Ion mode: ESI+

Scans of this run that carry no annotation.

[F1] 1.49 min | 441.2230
mzs: [79.0584, 91.0576, 103.0582, 105.0729, 107.0511, 115.0585, 120.0833, 126.0971, 133.0703, 135.0160, 135.0512, 143.0906, 148.0728, 155.0901, 164.1689, 177.0479, 180.0888, 185.0752, 193.0390, 193.0889, 216.1550, 235.0514, 275.0954, 277.1112, 278.0901, 280.1836, 281.1803, 329.1806]
intensities: [210, 146, 201, 999, 134, 291, 252, 153, 342, 134, 161, 138, 195, 189, 171, 130, 283, 230, 266, 419, 132, 149, 171, 336, 167, 165, 147, 342]

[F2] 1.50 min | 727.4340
mzs: [70.0688, 91.0580, 119.0903, 122.0639, 131.0879, 133.1054, 136.1181, 145.1055, 147.1221, 157.1074, 159.1216, 161.0870, 164.1172, 174.0940, 182.1223, 183.1243, 184.1390, 185.1409, 211.1201, 211.1543, 225.1677, 234.1217, 235.1574, 253.1666, 254.1695, 260.1351, 270.1915, 451.3050]
intensities: [543, 154, 257, 159, 198, 206, 233, 164, 166, 244, 164, 143, 220, 160, 999, 216, 338, 159, 187, 179, 248, 238, 143, 715, 271, 234, 147, 303]

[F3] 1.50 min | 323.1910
mzs: [77.0451, 91.0602, 93.0715, 119.0725, 121.0807, 123.0913, 130.0722, 131.0593, 132.0921, 133.1053, 136.0766, 137.0763, 140.1254, 141.1051, 142.0857, 149.0756, 150.0899, 151.1287, 167.0852, 169.0980, 176.0734, 179.0932, 182.0547, 184.0511, 186.1214, 207.8831, 211.1465, 225.8934]
intensities: [654, 999, 490, 366, 430, 299, 478, 539, 309, 314, 469, 757, 345, 304, 391, 427, 293, 391, 381, 530, 474, 449, 540, 304, 618, 546, 391, 391]

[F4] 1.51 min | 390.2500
mzs: [72.0842, 91.0583, 98.1012, 103.0582, 105.0740, 115.0580, 117.0663, 118.0715, 119.0763, 120.0849, 121.0890, 128.0668, 129.0752, 130.0701, 131.0789, 132.0851, 133.0889, 143.0900, 144.0873, 146.1027, 159.1091, 174.1328, 188.1492, 189.1518, 231.1562, 245.1745, 277.1624]
intensities: [21, 89, 35, 77, 256, 83, 178, 69, 56, 593, 31, 25, 46, 217, 63, 999, 61, 70, 56, 23, 41, 20, 689, 78, 141, 25, 70]

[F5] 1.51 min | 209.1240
mzs: [77.0429, 80.0596, 91.0597, 95.0522, 98.0627, 105.0123, 107.0531, 108.0548, 115.0580, 120.0531, 127.0641, 135.0849, 140.0542]
intensities: [86, 23, 46, 116, 27, 22, 999, 66, 60, 25, 24, 145, 30]

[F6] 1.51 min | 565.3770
mzs: [70.0679, 84.0861, 105.0733, 119.0914, 120.0898, 130.0545, 131.0918, 135.0863, 143.0918, 156.0944, 158.1293, 174.0914, 175.0794, 182.1238, 183.1185, 197.1397, 211.1445, 235.1525, 261.1865, 264.0111, 273.1741, 286.1547, 295.1964, 308.0586, 327.0415, 339.0656, 383.0608, 401.0773]
intensities: [255, 112, 332, 153, 243, 157, 149, 185, 306, 155, 134, 169, 183, 291, 290, 216, 165, 235, 188, 145, 118, 171, 165, 118, 145, 241, 999, 124]

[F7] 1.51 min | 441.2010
mzs: [77.0428, 103.0583, 105.0728, 107.0521, 115.0569, 117.0709, 121.0017, 130.0701, 131.0560, 133.0711, 135.0788, 143.0892, 146.0670, 163.0193, 171.0886, 172.1630, 173.0982, 177.1007, 193.0429, 211.0548, 233.1328, 256.0139, 259.1096, 275.0895, 283.0444, 309.1198, 321.1183, 441.2047]
intensities: [121, 133, 999, 119, 125, 70, 142, 71, 61, 640, 157, 100, 56, 50, 51, 59, 54, 73, 170, 195, 66, 68, 54, 59, 85, 54, 52, 599]

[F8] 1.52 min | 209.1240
mzs: [77.0414, 79.0579, 91.0573, 95.0529, 107.0532, 108.0582, 115.0588, 135.0843, 154.0761]
intensities: [158, 51, 36, 89, 999, 63, 38, 113, 25]

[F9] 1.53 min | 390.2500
mzs: [77.0435, 91.0584, 98.1006, 103.0591, 105.0742, 115.0584, 117.0627, 117.0806, 118.0688, 119.0764, 120.0848, 121.0860, 129.0747, 130.0699, 131.0743, 132.0849, 133.0893, 143.0892, 144.0859, 146.1023, 158.1031, 159.1078, 174.1323, 188.1491, 189.1510, 231.1560, 245.1699, 277.1632]
intensities: [20, 85, 22, 62, 208, 48, 148, 35, 54, 50, 558, 28, 41, 157, 43, 999, 101, 60, 42, 29, 23, 39, 38, 623, 64, 153, 47, 76]

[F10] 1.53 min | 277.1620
mzs: [91.0597, 103.0573, 105.0718, 106.0746, 115.0568, 117.0614, 118.0725, 120.0958, 130.0704, 131.9683, 132.0855, 132.9083, 133.0945, 133.9161, 134.9157, 149.9118, 150.9193, 151.9276, 165.0737, 167.9175, 168.9265, 180.9282, 183.1217, 189.0775, 191.0941, 195.9297, 198.9346, 201.0556]
intensities: [187, 149, 231, 121, 314, 225, 128, 85, 322, 80, 290, 853, 78, 999, 162, 789, 735, 365, 93, 300, 105, 105, 139, 172, 94, 116, 100, 118]

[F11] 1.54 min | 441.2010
mzs: [70.0676, 78.9895, 84.0799, 95.0537, 103.0572, 105.0729, 107.0531, 115.0617, 121.0000, 128.0663, 130.0690, 131.0535, 133.0678, 135.0864, 136.0677, 143.0638, 153.0731, 155.0850, 163.0235, 167.0835, 173.0977, 193.0384, 211.0506, 217.0996, 248.1569, 249.0667, 279.1119, 441.2020]
intensities: [79, 119, 71, 78, 145, 999, 120, 74, 103, 52, 75, 110, 742, 135, 72, 62, 51, 102, 51, 84, 167, 62, 75, 63, 85, 79, 92, 787]

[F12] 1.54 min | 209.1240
mzs: [70.0694, 77.0422, 79.0588, 91.0572, 95.0530, 98.0628, 105.0764, 107.0534, 107.0893, 108.0564, 115.0594, 135.0848, 165.0723, 167.0791]
intensities: [31, 141, 35, 80, 98, 21, 27, 999, 39, 112, 41, 131, 24, 21]

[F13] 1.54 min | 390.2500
mzs: [91.0574, 103.0580, 105.0739, 115.0575, 117.0615, 117.0735, 118.0708, 119.0780, 120.0847, 121.0876, 129.0768, 130.0695, 131.0776, 132.0854, 133.0892, 143.0901, 144.0833, 146.1044, 158.1028, 159.1102, 171.1219, 188.1483, 189.1526, 231.1558, 235.0071, 245.1724, 277.1611, 307.0032]
intensities: [102, 116, 216, 98, 82, 72, 75, 42, 647, 30, 48, 252, 84, 999, 71, 87, 48, 33, 31, 70, 33, 691, 61, 140, 32, 37, 75, 38]

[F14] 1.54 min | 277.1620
mzs: [79.0537, 103.0568, 105.0746, 107.0542, 112.0805, 115.0582, 117.0639, 119.0781, 120.0832, 125.8338, 130.0683, 132.0841, 132.9082, 133.9144, 135.0955, 135.9151, 138.9582, 149.9121, 150.9177, 151.9110, 151.9225, 154.9055, 165.0785, 167.9201, 198.9382, 201.0472, 218.9156, 221.1109]
intensities: [108, 146, 98, 72, 69, 54, 136, 107, 89, 89, 180, 169, 550, 999, 52, 59, 56, 831, 508, 132, 114, 57, 93, 347, 93, 111, 56, 192]

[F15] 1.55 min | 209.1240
mzs: [70.0684, 77.0414, 79.0585, 81.0733, 91.0582, 92.0534, 95.0531, 96.0860, 96.9681, 103.0577, 105.0717, 107.0535, 107.0908, 108.0551, 115.0575, 120.0517, 121.0791, 125.0724, 128.0663, 130.0753, 135.0858, 137.0162, 145.0875, 153.0728, 154.0790, 165.0693, 180.1266, 196.0982]
intensities: [29, 190, 39, 44, 106, 37, 104, 24, 29, 34, 43, 999, 46, 99, 66, 32, 34, 25, 29, 26, 245, 52, 33, 29, 33, 30, 26, 76]

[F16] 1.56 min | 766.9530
mzs: [70.0688, 84.0477, 84.0842, 86.0992, 102.0596, 115.0895, 136.0806, 140.1135, 141.1071, 153.1425, 154.1284, 183.1539, 185.1350, 198.1307, 199.1493, 200.1522, 202.0891, 226.1243, 246.1322, 249.1702, 310.1859, 382.2365, 523.2671, 544.2974, 548.4189, 549.4231, 566.4210, 620.3160]
intensities: [249, 89, 218, 101, 75, 277, 497, 48, 49, 134, 703, 82, 123, 68, 999, 89, 66, 241, 53, 91, 142, 62, 51, 88, 108, 51, 55, 48]

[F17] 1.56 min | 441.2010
mzs: [70.0695, 93.0720, 105.0731, 105.0832, 107.0532, 116.0759, 117.0730, 120.9999, 133.0721, 135.0829, 145.0736, 147.0819, 151.0934, 155.0868, 155.1078, 157.1090, 163.0270, 168.0757, 169.1086, 173.0998, 191.1224, 209.0210, 211.0494, 212.0828, 250.1170, 329.1767, 340.2159, 441.2050]
intensities: [100, 100, 999, 165, 473, 138, 166, 101, 253, 184, 101, 114, 127, 136, 206, 125, 140, 111, 223, 269, 333, 186, 276, 168, 118, 120, 151, 430]

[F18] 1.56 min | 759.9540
mzs: [70.0687, 84.0479, 86.1004, 91.0573, 102.0587, 115.0905, 119.0535, 136.0803, 137.0804, 139.1303, 140.1113, 141.1132, 167.1208, 183.1552, 184.1591, 185.1338, 186.1353, 204.1443, 211.1496, 233.1372, 249.1680, 250.1652, 296.1681, 317.2281, 480.2864, 532.3820, 550.3940, 551.4025]
intensities: [166, 32, 105, 49, 65, 43, 32, 389, 28, 46, 319, 61, 31, 221, 42, 999, 68, 36, 78, 26, 42, 25, 45, 48, 41, 38, 56, 34]

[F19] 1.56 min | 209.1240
mzs: [70.0666, 77.0417, 84.9615, 91.0589, 92.0569, 94.0697, 95.0533, 96.9621, 97.0764, 98.0667, 100.0239, 107.0522, 108.0580, 115.0597, 116.0477, 116.0619, 119.0550, 121.0339, 121.0802, 128.0570, 135.0835, 138.1335, 141.0659, 153.1069, 154.0797, 155.0697, 165.0757, 179.0961]
intensities: [160, 178, 68, 149, 156, 150, 120, 100, 136, 70, 66, 999, 100, 105, 85, 113, 89, 59, 81, 131, 215, 149, 61, 84, 115, 95, 89, 72]

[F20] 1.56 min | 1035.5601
mzs: [136.0820, 171.0859, 198.2277, 199.2323, 202.0862, 217.0874, 261.0939, 278.1221, 296.0931, 299.2750, 323.2737, 341.2863, 351.2706, 354.2814, 410.3044, 411.3102, 455.3300, 502.1902, 525.3383, 542.3503, 608.3837, 636.3781, 638.1707, 983.4931, 1000.5171, 1001.5267, 1018.5309, 1035.5485]
intensities: [239, 181, 999, 131, 120, 108, 103, 306, 131, 153, 165, 217, 112, 190, 244, 142, 171, 135, 163, 103, 117, 102, 135, 115, 319, 154, 134, 122]

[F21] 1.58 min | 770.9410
mzs: [84.0488, 86.1031, 102.0596, 136.0797, 140.1107, 141.1142, 151.1073, 167.1236, 185.1342, 186.1360, 226.1574, 254.2556, 296.1734, 303.0808, 440.7246, 465.2329, 506.2131, 522.7786, 527.2591, 535.7726, 536.2681, 552.3305, 572.2719, 579.3149, 669.3031, 679.3631, 716.4009, 770.9387]
intensities: [444, 70, 496, 326, 999, 143, 72, 103, 996, 135, 102, 313, 125, 73, 83, 77, 84, 77, 91, 100, 110, 221, 79, 77, 102, 80, 109, 139]

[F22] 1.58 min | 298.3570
mzs: [77.0413, 86.1036, 91.0572, 94.0752, 105.0713, 127.0613, 128.0501, 128.0669, 129.0755, 142.0889, 143.0761, 143.0876, 147.1019, 154.0756, 156.1830, 158.1939, 159.1966, 167.0603, 171.0884, 184.2094, 186.2291, 187.2309, 194.9137, 197.1044, 199.0499, 237.0499, 251.9232, 298.3560]
intensities: [25, 20, 50, 18, 41, 34, 45, 45, 41, 28, 20, 19, 19, 62, 31, 248, 28, 31, 29, 43, 404, 30, 23, 20, 31, 18, 18, 999]

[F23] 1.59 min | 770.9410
mzs: [70.0685, 84.0487, 86.1015, 102.0593, 136.0805, 140.1112, 183.1164, 185.1340, 199.1551, 214.1541, 237.2263, 251.2533, 296.1691, 379.2009, 427.2180, 443.2413, 453.3246, 454.2360, 552.3177, 568.2910, 569.2888, 572.3071, 576.8274, 669.2956, 675.4428, 715.3953, 731.3456, 770.9338]
intensities: [220, 534, 98, 689, 701, 999, 142, 859, 136, 100, 128, 180, 141, 128, 111, 103, 243, 104, 210, 104, 150, 106, 121, 126, 133, 104, 120, 217]

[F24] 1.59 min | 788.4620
mzs: [70.0691, 84.0480, 86.1008, 102.0592, 115.0908, 136.0803, 140.1117, 185.1338, 186.1397, 198.1286, 199.1468, 202.0887, 209.0977, 226.1253, 227.1263, 247.1086, 249.1652, 264.1385, 268.2668, 296.1695, 301.1239, 374.2172, 546.4078, 564.4125, 578.2960, 620.3173, 700.3304, 727.4587]
intensities: [267, 110, 108, 66, 349, 483, 470, 999, 89, 83, 170, 45, 39, 323, 83, 109, 91, 62, 48, 78, 57, 43, 57, 72, 57, 52, 40, 42]

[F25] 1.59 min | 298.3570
mzs: [81.9547, 91.0595, 96.0862, 107.0920, 108.0886, 109.9848, 111.0850, 120.0854, 140.0534, 146.1007, 154.0657, 155.0620, 155.0922, 156.1439, 156.1776, 158.1966, 159.1965, 160.1854, 167.0706, 168.0698, 170.1013, 171.1239, 184.2130, 186.2288, 187.2291, 188.0969, 211.0914, 298.3560]
intensities: [15, 27, 32, 29, 17, 19, 23, 18, 19, 35, 29, 32, 17, 37, 44, 435, 46, 37, 17, 15, 19, 16, 28, 405, 109, 44, 27, 999]

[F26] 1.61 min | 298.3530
mzs: [74.0649, 91.0575, 105.0747, 126.0935, 128.0667, 129.0701, 141.0732, 143.0929, 147.0586, 153.0670, 154.0708, 154.0813, 155.0661, 156.1783, 157.1055, 158.1957, 159.1968, 168.0840, 170.1042, 181.1106, 182.0964, 184.1216, 186.2276, 187.2343, 196.1209, 200.8766, 205.1073, 298.3545]
intensities: [22, 54, 33, 38, 35, 27, 34, 54, 29, 47, 32, 33, 25, 26, 24, 299, 36, 73, 23, 42, 25, 29, 452, 43, 32, 31, 23, 999]

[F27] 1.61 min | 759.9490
mzs: [70.0683, 84.0481, 86.0997, 91.0586, 102.0591, 115.0902, 119.0527, 136.0804, 140.1109, 141.1139, 167.1258, 185.1353, 186.1369, 195.1187, 198.1339, 202.0871, 226.1254, 246.1298, 247.1141, 249.1490, 249.1723, 296.1712, 534.4022, 535.4186, 552.4182, 648.3237, 675.3398, 715.4821]
intensities: [223, 90, 140, 34, 100, 180, 66, 339, 540, 33, 70, 999, 91, 39, 64, 50, 159, 35, 66, 35, 56, 103, 56, 42, 32, 42, 74, 64]

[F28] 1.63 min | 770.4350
mzs: [70.0690, 84.0488, 101.0762, 102.0595, 103.0649, 115.0892, 129.0693, 136.0798, 140.1105, 141.1167, 167.1206, 185.1333, 186.1335, 286.1234, 291.1526, 454.2185, 496.2565, 520.7570, 522.7394, 543.7599, 567.3032, 632.3613, 642.3047, 674.4012, 684.3115, 696.3582, 716.3706, 730.3669]
intensities: [142, 336, 98, 666, 52, 69, 52, 386, 502, 61, 77, 999, 100, 66, 57, 101, 55, 54, 87, 80, 213, 52, 65, 62, 62, 57, 65, 65]

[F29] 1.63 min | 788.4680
mzs: [70.0690, 84.0475, 84.0852, 86.1006, 91.0593, 101.0735, 102.0586, 115.0908, 119.0540, 136.0802, 140.1113, 153.1444, 154.1274, 155.1303, 185.1341, 198.1311, 199.1502, 200.1518, 226.1245, 227.1350, 246.1330, 247.1164, 249.1659, 310.1833, 564.4135, 592.4435, 620.3270, 773.5256]
intensities: [377, 140, 165, 124, 99, 59, 148, 603, 59, 657, 264, 154, 675, 75, 576, 126, 999, 105, 636, 72, 102, 119, 89, 134, 41, 65, 57, 58]

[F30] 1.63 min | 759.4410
mzs: [70.0686, 84.0471, 86.1011, 91.0564, 102.0597, 115.0911, 119.0535, 136.0797, 137.0841, 139.1269, 140.1118, 141.1136, 167.1223, 185.1342, 186.1371, 198.1311, 202.0909, 226.1253, 233.1338, 247.1172, 249.1637, 264.1440, 296.1674, 534.3989, 535.4100, 715.4724]
intensities: [120, 57, 65, 40, 62, 167, 35, 379, 25, 24, 417, 58, 44, 999, 52, 36, 36, 156, 29, 48, 25, 24, 92, 103, 26, 30]

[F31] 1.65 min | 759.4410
mzs: [70.0684, 84.0479, 86.1000, 91.0580, 102.0580, 115.0903, 119.0527, 136.0790, 139.1256, 140.1117, 141.1129, 167.1236, 169.1017, 185.1340, 186.1375, 195.1159, 198.1294, 226.1255, 233.1359, 246.1335, 247.1171, 249.1634, 274.1291, 296.1685, 368.2879, 389.1903, 534.4051, 715.4807]
intensities: [150, 74, 111, 29, 49, 187, 55, 288, 31, 443, 50, 44, 22, 999, 59, 22, 29, 145, 24, 32, 64, 44, 22, 63, 24, 25, 80, 35]

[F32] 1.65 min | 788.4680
mzs: [70.0680, 84.0469, 84.0860, 86.1003, 91.0566, 101.0753, 102.0587, 115.0907, 119.0544, 129.0688, 136.0803, 140.1078, 141.1054, 153.1441, 154.1277, 185.1336, 198.1319, 199.1503, 200.1538, 202.0939, 226.1254, 227.1230, 246.1299, 247.1187, 249.1679, 282.2888, 310.1848, 773.5349]
intensities: [196, 103, 87, 118, 45, 56, 131, 245, 44, 45, 410, 54, 46, 131, 495, 195, 52, 999, 94, 57, 385, 57, 58, 73, 54, 44, 92, 58]

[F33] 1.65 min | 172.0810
mzs: [77.0414, 78.0460, 91.0565, 101.0422, 102.0475, 103.0588, 104.0638, 115.0601, 116.0528, 116.0606, 127.0597, 128.0547, 128.1394, 129.0599, 130.0694, 131.0740, 141.0784, 142.0702, 143.0796, 144.0926, 153.0620, 154.0685, 155.0628, 159.0951, 172.0837]
intensities: [165, 23, 56, 132, 40, 135, 26, 25, 32, 26, 82, 525, 26, 112, 999, 115, 23, 24, 21, 23, 47, 175, 24, 24, 44]

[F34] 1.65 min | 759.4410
mzs: [70.0695, 84.0474, 86.1005, 91.0583, 102.0576, 115.0904, 119.0538, 136.0802, 137.0764, 140.1123, 167.1225, 185.1339, 186.1348, 198.1296, 209.1013, 226.1243, 233.1378, 246.1344, 247.1153, 249.1661, 264.1399, 274.1304, 296.1683, 523.2667, 534.4056, 535.4089, 588.8530, 715.4750]
intensities: [123, 80, 77, 45, 72, 218, 41, 388, 28, 510, 39, 999, 96, 30, 32, 164, 39, 26, 57, 47, 28, 25, 79, 33, 96, 38, 37, 26]

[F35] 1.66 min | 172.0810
mzs: [70.0667, 71.9253, 77.0435, 89.0500, 91.0593, 101.0409, 103.0583, 104.0536, 115.0606, 117.0619, 127.0593, 128.0542, 129.0577, 129.0769, 130.0701, 141.0726, 144.0843, 145.0508, 154.0696, 155.0767, 159.1048, 172.0783]
intensities: [34, 62, 188, 30, 30, 115, 180, 23, 40, 26, 133, 352, 100, 22, 999, 66, 31, 22, 274, 54, 30, 56]

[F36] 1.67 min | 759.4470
mzs: [70.0680, 84.0482, 86.1000, 91.0572, 97.0953, 100.0422, 102.0589, 115.0910, 119.0554, 136.0801, 139.1291, 140.1116, 141.1136, 167.1254, 169.1039, 185.1346, 186.1357, 198.1314, 202.0890, 214.1091, 226.1243, 241.1013, 246.1318, 247.1134, 249.1685, 296.1683, 534.4050, 716.4901]
intensities: [177, 74, 106, 43, 32, 34, 65, 269, 45, 359, 38, 510, 54, 64, 35, 999, 91, 45, 35, 43, 178, 35, 43, 45, 38, 75, 85, 37]

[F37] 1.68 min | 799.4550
mzs: [84.0486, 84.0842, 86.0994, 102.0595, 136.0791, 154.1290, 199.1512, 226.1214, 282.2864, 303.0721, 414.1506, 416.1647, 454.2214, 537.2685, 567.2946, 568.3029, 593.8040, 594.3026, 595.2795, 615.2858, 649.3166, 649.8146, 661.3832, 661.8793, 662.3770, 790.4510, 790.9377, 799.4534]
intensities: [631, 375, 225, 999, 397, 936, 528, 147, 126, 152, 140, 539, 113, 113, 166, 117, 380, 279, 104, 95, 144, 97, 190, 136, 97, 299, 197, 506]

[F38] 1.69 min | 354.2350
mzs: [73.0901, 79.0583, 81.0745, 84.0489, 91.0586, 93.0763, 95.0946, 106.0540, 107.0561, 120.0622, 128.0326, 130.0580, 155.0724, 167.0654, 168.0649, 168.0746, 169.1143, 183.1168, 185.0774, 186.0840, 195.0582, 209.8782, 221.1331, 225.1726, 238.1057, 258.9067, 260.8931, 278.8900]
intensities: [56, 96, 122, 304, 74, 82, 90, 71, 58, 55, 99, 73, 60, 999, 101, 88, 57, 66, 353, 63, 196, 145, 55, 63, 338, 56, 67, 65]

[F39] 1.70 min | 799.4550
mzs: [84.0487, 84.0821, 86.1022, 102.0587, 115.0969, 136.0807, 140.1077, 154.1275, 185.1345, 199.1482, 200.1520, 227.1404, 301.0571, 303.0751, 310.1883, 414.1501, 416.1598, 417.1780, 593.7826, 593.8131, 594.3043, 601.2795, 619.2742, 647.3917, 743.4003, 782.3856, 790.9380, 799.4588]
intensities: [578, 516, 277, 768, 220, 495, 203, 769, 380, 785, 307, 285, 226, 372, 222, 192, 999, 188, 203, 344, 222, 194, 201, 243, 203, 280, 346, 843]

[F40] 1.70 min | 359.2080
mzs: [77.0438, 79.0573, 91.0602, 95.0612, 97.0797, 98.0840, 103.0592, 104.0623, 107.0521, 109.0778, 121.0799, 125.0750, 131.0527, 153.0719, 154.0735, 155.0859, 156.0873, 165.1456, 168.0836, 180.0921, 181.0999, 185.0840, 199.1303, 211.1508, 212.1531, 245.1360, 268.1465, 359.2072]
intensities: [40, 122, 37, 48, 649, 40, 640, 44, 174, 235, 30, 36, 80, 142, 70, 58, 136, 49, 36, 45, 33, 42, 83, 896, 66, 259, 48, 999]

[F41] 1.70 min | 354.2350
mzs: [81.0733, 84.0440, 86.0990, 91.0586, 95.0886, 102.0613, 112.0825, 118.0658, 129.0692, 133.0769, 140.0538, 155.0905, 167.0671, 168.0691, 185.0782, 186.0790, 195.0622, 208.0906, 208.1299, 209.8772, 210.8885, 213.0750, 223.1511, 225.0596, 238.1061, 239.1029, 255.8820, 308.2877]
intensities: [50, 113, 53, 73, 39, 79, 39, 57, 127, 63, 58, 74, 999, 122, 298, 84, 175, 52, 50, 80, 74, 64, 44, 44, 208, 69, 111, 62]

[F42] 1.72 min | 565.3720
mzs: [70.0701, 74.0548, 85.0805, 102.0560, 105.0750, 117.0711, 120.0706, 131.0907, 143.0866, 153.0704, 158.0709, 172.0818, 174.0938, 182.1206, 200.1102, 201.1301, 206.1189, 211.1084, 227.1723, 235.1543, 263.1623, 266.1678, 275.1731, 291.0038, 293.1873, 338.2285, 341.1914, 451.3157]
intensities: [254, 113, 120, 133, 474, 245, 999, 141, 243, 126, 130, 132, 145, 356, 143, 184, 111, 184, 130, 167, 109, 111, 156, 109, 111, 109, 135, 133]

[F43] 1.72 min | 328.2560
mzs: [74.0618, 91.0573, 93.0742, 102.0585, 119.0907, 120.0713, 134.0703, 135.1172, 155.0679, 158.0879, 167.0667, 207.1010, 209.8804, 210.8810, 211.8770, 227.8909, 228.8908, 229.8943, 245.9053, 265.0973]
intensities: [104, 29, 28, 61, 25, 72, 20, 26, 24, 24, 32, 32, 999, 123, 43, 360, 28, 30, 36, 36]

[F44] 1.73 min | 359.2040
mzs: [77.0415, 79.0576, 91.0581, 97.0794, 103.0580, 105.0743, 107.0526, 109.0799, 110.0868, 123.0934, 131.0543, 153.0710, 154.0774, 155.0792, 156.0856, 165.1477, 166.0838, 167.0796, 168.0880, 170.1017, 184.1173, 211.1500, 212.1529, 245.1378, 270.1567, 296.1761, 313.1958, 359.2072]
intensities: [87, 195, 70, 715, 690, 91, 152, 195, 97, 61, 190, 160, 64, 78, 156, 43, 49, 109, 121, 79, 60, 928, 115, 314, 54, 43, 45, 999]

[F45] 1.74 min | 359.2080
mzs: [103.0596, 109.0783, 110.0871, 143.0804, 144.0808, 149.0439, 153.0741, 154.0775, 155.0796, 156.0858, 159.1205, 166.0795, 167.0818, 168.0869, 169.1003, 170.0988, 171.1044, 194.0789, 199.1279, 211.1500, 212.0796, 212.1546, 245.1355, 246.1404, 254.1572, 268.1447, 313.1967, 359.2046]
intensities: [58, 67, 38, 30, 31, 53, 59, 42, 116, 92, 45, 78, 52, 65, 56, 59, 40, 39, 88, 999, 34, 123, 242, 32, 58, 52, 42, 969]

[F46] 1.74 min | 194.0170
mzs: [71.9429, 89.0412, 91.0586, 92.0564, 94.0662, 95.0606, 107.0523, 108.0062, 108.0528, 109.0125, 117.0649, 122.0119, 123.0983, 128.0567, 135.0211, 136.0242, 137.0762, 138.9527, 138.9621, 141.0704, 151.0856, 152.0658, 152.1022, 153.0737, 165.0740, 165.9828, 166.9925, 178.0838]
intensities: [118, 236, 216, 208, 132, 197, 306, 619, 192, 540, 164, 368, 218, 245, 218, 759, 270, 218, 299, 116, 160, 426, 166, 188, 218, 999, 228, 144]

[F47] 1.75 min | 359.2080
mzs: [77.0414, 79.0580, 91.0567, 97.0800, 103.0576, 105.0721, 107.0551, 109.0803, 131.0551, 149.0487, 153.0718, 154.0737, 155.0778, 156.0845, 168.0862, 182.1054, 183.1229, 194.0946, 199.1298, 211.1508, 212.1530, 223.1508, 224.1470, 245.1359, 246.1370, 258.1358, 263.2891, 359.2065]
intensities: [54, 76, 78, 647, 719, 46, 153, 230, 54, 80, 124, 44, 57, 80, 112, 46, 42, 53, 93, 999, 185, 38, 40, 180, 50, 54, 43, 764]

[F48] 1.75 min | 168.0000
mzs: [65.0451, 77.0398, 80.0559, 90.0374, 91.0547, 92.0526, 93.0629, 96.9610, 108.0077, 109.0139, 110.0222, 112.0173, 115.0599, 116.0636, 124.0271, 125.0107, 126.0971, 127.0581, 135.0184, 136.0253, 137.0185, 138.0179, 141.0737, 151.0529, 152.0682, 153.0766, 165.0768, 167.9999]
intensities: [99, 78, 101, 86, 75, 104, 45, 48, 260, 539, 57, 41, 164, 66, 340, 48, 53, 100, 999, 291, 59, 50, 36, 43, 138, 76, 42, 202]

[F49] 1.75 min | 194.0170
mzs: [77.0423, 91.0574, 95.0022, 98.0647, 102.0389, 105.0758, 107.0537, 108.0061, 109.0131, 122.0097, 122.0968, 123.0136, 124.1151, 127.0537, 135.0207, 136.0255, 137.0771, 138.9676, 140.0571, 150.0384, 152.0641, 153.0686, 160.0281, 165.0772, 165.9830, 166.9918, 167.9810, 194.0139]
intensities: [89, 171, 72, 69, 131, 101, 171, 420, 247, 401, 92, 118, 100, 102, 127, 293, 94, 187, 92, 73, 155, 92, 95, 255, 999, 203, 190, 126]

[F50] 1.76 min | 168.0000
mzs: [80.0561, 83.9949, 89.0438, 90.0403, 108.0072, 109.0136, 110.0237, 112.9551, 115.0580, 124.0230, 126.0210, 128.0651, 134.0124, 135.0180, 136.0213, 136.0339, 136.0564, 137.0337, 138.0204, 139.0549, 140.0604, 141.0720, 152.0689, 153.0735, 165.0721, 165.9771, 166.0677, 168.0012]
intensities: [53, 82, 47, 114, 386, 518, 60, 48, 300, 243, 47, 84, 55, 999, 298, 84, 97, 53, 47, 47, 47, 120, 155, 54, 53, 60, 49, 124]

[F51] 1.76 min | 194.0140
mzs: [77.0432, 102.0368, 105.0529, 105.0756, 107.0547, 108.0063, 109.0167, 109.0819, 115.0566, 122.0002, 122.0138, 123.0861, 124.1195, 135.0180, 136.0256, 138.9534, 139.0600, 150.1284, 152.0600, 154.0615, 155.0861, 165.0749, 165.9842, 166.0745, 166.9925, 167.9764, 167.9964, 178.0786]
intensities: [165, 237, 120, 90, 110, 563, 207, 84, 101, 106, 202, 78, 95, 356, 423, 126, 194, 88, 173, 99, 84, 138, 999, 94, 138, 127, 86, 107]
